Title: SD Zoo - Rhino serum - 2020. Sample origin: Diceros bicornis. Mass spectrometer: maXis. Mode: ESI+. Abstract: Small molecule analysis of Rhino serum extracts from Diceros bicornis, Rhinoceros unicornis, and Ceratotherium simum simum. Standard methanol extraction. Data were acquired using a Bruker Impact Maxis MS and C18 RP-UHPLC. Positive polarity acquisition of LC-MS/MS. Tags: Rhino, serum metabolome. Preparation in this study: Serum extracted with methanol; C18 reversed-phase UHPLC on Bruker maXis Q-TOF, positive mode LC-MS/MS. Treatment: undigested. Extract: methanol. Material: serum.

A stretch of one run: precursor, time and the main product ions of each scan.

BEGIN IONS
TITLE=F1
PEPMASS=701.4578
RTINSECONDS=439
89.060 2
131.107 2
133.085 3
197.078 2
203.166 2
221.115 2
269.135 2
295.158 3
343.224 2
701.458 100
END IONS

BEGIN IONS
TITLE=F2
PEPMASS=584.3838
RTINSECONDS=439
89.061 5
133.082 5
179.071 3
181.084 4
217.180 4
237.113 4
558.022 4
581.365 4
582.700 4
584.383 100
END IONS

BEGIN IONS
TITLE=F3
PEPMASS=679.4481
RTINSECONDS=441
89.061 6
133.087 7
167.070 4
211.091 3
255.122 3
345.241 4
677.295 3
677.372 3
677.442 3
679.445 100
END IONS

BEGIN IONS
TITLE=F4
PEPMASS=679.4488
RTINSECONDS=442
101.097 3
103.076 3
133.089 3
137.057 3
181.086 3
295.156 3
323.149 4
357.157 3
677.352 5
679.447 100
END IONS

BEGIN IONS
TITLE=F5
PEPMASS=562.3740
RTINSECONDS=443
147.103 3
159.138 4
195.097 3
197.080 3
209.075 3
237.111 3
311.153 3
345.239 3
562.370 100
END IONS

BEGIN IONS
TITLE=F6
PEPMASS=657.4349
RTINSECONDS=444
89.060 5
101.095 3
103.077 5
131.106 2
133.087 5
209.079 3
295.154 2
655.373 3
655.747 3
657.436 100
END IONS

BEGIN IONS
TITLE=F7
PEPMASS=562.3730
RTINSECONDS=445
151.075 4
159.144 4
197.078 4
327.142 4
562.371 100
END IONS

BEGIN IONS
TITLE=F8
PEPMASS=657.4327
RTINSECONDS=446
89.059 4
123.044 4
133.086 5
147.105 3
237.115 3
345.192 2
654.407 3
655.144 2
655.414 5
657.435 100
END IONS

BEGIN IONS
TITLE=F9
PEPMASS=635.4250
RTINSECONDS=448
103.071 3
133.085 9
346.245 3
632.060 4
633.418 4
633.460 4
635.418 100
END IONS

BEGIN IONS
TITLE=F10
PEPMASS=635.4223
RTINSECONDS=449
87.082 2
133.086 7
147.101 4
181.087 3
197.075 3
207.133 3
237.110 4
307.155 3
321.242 4
635.419 100
END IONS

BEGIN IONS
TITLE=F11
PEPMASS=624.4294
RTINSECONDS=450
477.992 5
540.009 12
558.018 4
622.031 100
END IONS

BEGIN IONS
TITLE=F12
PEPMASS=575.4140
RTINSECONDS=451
123.043 6
133.090 3
151.079 4
167.041 3
177.114 7
295.122 4
572.694 6
573.038 6
573.367 4
575.419 100
END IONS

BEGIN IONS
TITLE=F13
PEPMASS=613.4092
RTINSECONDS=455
123.044 8
133.086 8
147.102 6
181.084 9
209.081 7
251.125 5
295.154 5
311.150 6
323.152 6
613.408 100
END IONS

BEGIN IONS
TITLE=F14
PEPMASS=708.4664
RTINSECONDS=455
89.060 5
103.079 5
181.087 5
207.104 4
209.079 5
295.160 5
363.179 5
708.470 100
END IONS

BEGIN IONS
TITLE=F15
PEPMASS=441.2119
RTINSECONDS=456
123.044 67
165.056 59
179.072 62
179.105 50
209.079 48
223.096 59
237.114 100
251.131 44
267.123 94
439.233 40
END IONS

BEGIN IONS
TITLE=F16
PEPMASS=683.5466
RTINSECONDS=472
89.059 6
179.069 13
193.083 7
209.076 5
237.110 10
295.155 6
353.267 100
354.269 21
437.192 6
681.440 8
END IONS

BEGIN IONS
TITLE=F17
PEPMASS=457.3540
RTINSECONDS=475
119.088 4
123.045 3
137.061 6
181.084 3
197.080 4
209.080 9
237.108 4
343.226 8
455.225 4
457.353 100
END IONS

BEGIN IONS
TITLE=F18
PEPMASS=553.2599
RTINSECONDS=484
177.088 3
209.081 4
223.096 5
237.109 8
277.141 3
281.136 3
293.173 3
419.184 7
550.628 9
553.260 100
END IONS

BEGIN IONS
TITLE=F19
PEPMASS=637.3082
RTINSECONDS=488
295.114 7
337.026 41
393.087 37
394.088 7
525.186 42
526.182 7
581.246 100
582.245 32
583.259 8
637.307 38
END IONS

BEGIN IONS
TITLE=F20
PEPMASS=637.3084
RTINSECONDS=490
147.119 8
337.027 35
393.090 35
469.119 8
525.182 32
526.188 11
581.245 100
582.250 36
583.249 8
637.304 28
END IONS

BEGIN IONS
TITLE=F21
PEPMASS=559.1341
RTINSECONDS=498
123.080 7
137.060 13
193.084 9
197.081 7
237.109 11
427.232 6
556.360 8
557.279 7
557.421 8
559.137 100
END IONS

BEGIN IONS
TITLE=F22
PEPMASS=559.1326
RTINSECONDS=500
123.042 10
124.046 6
181.086 9
209.078 11
221.116 9
223.065 5
237.108 9
309.162 5
557.292 9
559.132 100
END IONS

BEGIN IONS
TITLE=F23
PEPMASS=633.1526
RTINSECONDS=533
89.061 4
123.041 6
137.059 4
179.069 5
181.082 3
209.082 6
355.072 4
356.070 6
357.074 5
633.152 100
END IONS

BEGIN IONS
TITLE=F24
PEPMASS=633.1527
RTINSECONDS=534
123.043 6
133.089 4
197.078 4
223.063 4
301.068 5
323.154 5
329.158 5
357.073 5
385.188 6
633.156 100
END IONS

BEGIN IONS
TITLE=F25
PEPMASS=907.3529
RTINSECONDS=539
123.041 1
133.087 3
193.085 1
195.102 2
197.084 1
237.123 1
267.122 1
271.116 1
283.117 2
907.355 100
END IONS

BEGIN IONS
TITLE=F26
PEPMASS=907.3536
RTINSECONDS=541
184.892 1
193.082 1
195.102 1
309.125 1
421.246 1
423.245 1
515.202 1
801.721 1
887.382 1
907.353 100
END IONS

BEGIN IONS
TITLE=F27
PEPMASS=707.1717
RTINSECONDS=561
197.080 4
225.055 4
237.113 6
255.129 3
267.121 3
355.073 4
360.034 5
372.096 3
704.501 3
707.171 100
END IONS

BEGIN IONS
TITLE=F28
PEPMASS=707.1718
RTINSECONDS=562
103.077 3
123.041 7
137.058 4
181.085 3
193.083 3
211.092 3
343.171 3
361.022 3
430.091 3
707.172 100
END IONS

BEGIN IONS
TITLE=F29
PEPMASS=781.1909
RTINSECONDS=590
193.082 3
223.063 4
237.113 4
299.069 3
355.070 6
356.069 4
361.025 4
437.214 3
779.402 3
781.190 100
END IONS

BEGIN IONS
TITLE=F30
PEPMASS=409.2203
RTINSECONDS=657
123.044 31
179.068 63
181.083 38
195.098 30
209.080 32
223.094 37
237.112 100
351.179 54
407.207 31
409.219 54
END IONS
